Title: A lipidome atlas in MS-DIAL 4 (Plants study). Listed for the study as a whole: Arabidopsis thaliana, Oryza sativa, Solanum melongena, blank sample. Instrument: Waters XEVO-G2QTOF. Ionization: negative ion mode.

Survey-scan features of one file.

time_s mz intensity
664 696.487 2.5e2
664 255.826 5.4e2
664 201.960 3.1e2
664 432.633 2.8e2
664 136.054 4.8e2
664 134.035 3.2e2
664 231.937 6.9e2
664 245.946 4.2e2
664 160.892 2.6e2
665 693.453 5.4e2
665 672.479 3.4e2
665 120.057 2.6e2
665 122.035 2.5e2
665 127.051 5.4e2
665 159.892 2.6e2
665 150.066 4.1e2
665 137.005 3.2e2
666 697.476 2.6e2
666 146.968 2.5e2
666 136.048 2.7e2
666 144.880 5.7e2
666 491.353 4.0e2
666 197.806 2.7e2
666 243.952 3.2e2
666 125.035 2.9e2
667 106.041 4.6e2
667 697.487 3.3e2
667 159.977 5.2e2
668 101.935 4.2e2
668 134.035 3.8e2
669 139.052 3.7e2
669 694.450 2.9e2
669 185.913 3.3e2
669 150.065 2.5e2
670 146.962 5.3e2
670 150.068 2.8e2
670 257.823 2.6e2
670 357.873 2.6e2
670 144.883 4.8e2
670 696.468 3.5e2
670 320.717 3.5e2
670 134.896 2.7e2
671 245.947 3.8e2
671 322.719 2.8e2
671 756.446 4.0e2
671 123.059 2.8e2
672 187.943 6.1e2
672 671.477 5.7e2
672 127.051 3.3e2
672 320.714 3.1e2
672 124.055 2.9e2
672 696.461 5.4e2
672 144.925 3.5e2
673 191.858 2.8e2
673 256.865 2.8e2
673 123.059 2.6e2
673 136.048 3.7e2
673 377.268 2.8e2
674 694.449 5.3e2
674 137.033 2.6e2
674 201.953 2.5e2
674 255.826 4.1e2
674 197.807 3.0e2
674 195.811 3.0e2
675 101.936 4.2e2
675 697.481 3.4e2
675 670.445 2.9e2
675 124.051 4.3e2
675 122.037 2.6e2
675 130.995 2.5e2
675 148.055 3.8e2
675 110.036 3.7e2
675 162.894 3.7e2
677 672.470 4.6e2
677 322.712 2.5e2
677 150.068 2.5e2
677 136.051 4.7e2
677 160.897 3.2e2
677 199.801 2.5e2
677 695.461 6.4e2
677 130.041 3.7e2
677 124.054 3.8e2
678 125.037 2.8e2
678 127.049 5.0e2
678 159.974 3.5e2
678 187.943 4.5e2
678 243.952 3.2e2
678 137.012 2.8e2
679 673.479 3.1e2
679 146.878 3.0e2
680 148.053 2.9e2
680 130.991 4.2e2
680 159.894 3.2e2
680 123.058 2.8e2
680 124.051 4.5e2
680 134.037 3.5e2
680 245.950 2.5e2
681 257.820 3.0e2
681 243.951 2.9e2
681 150.062 2.9e2
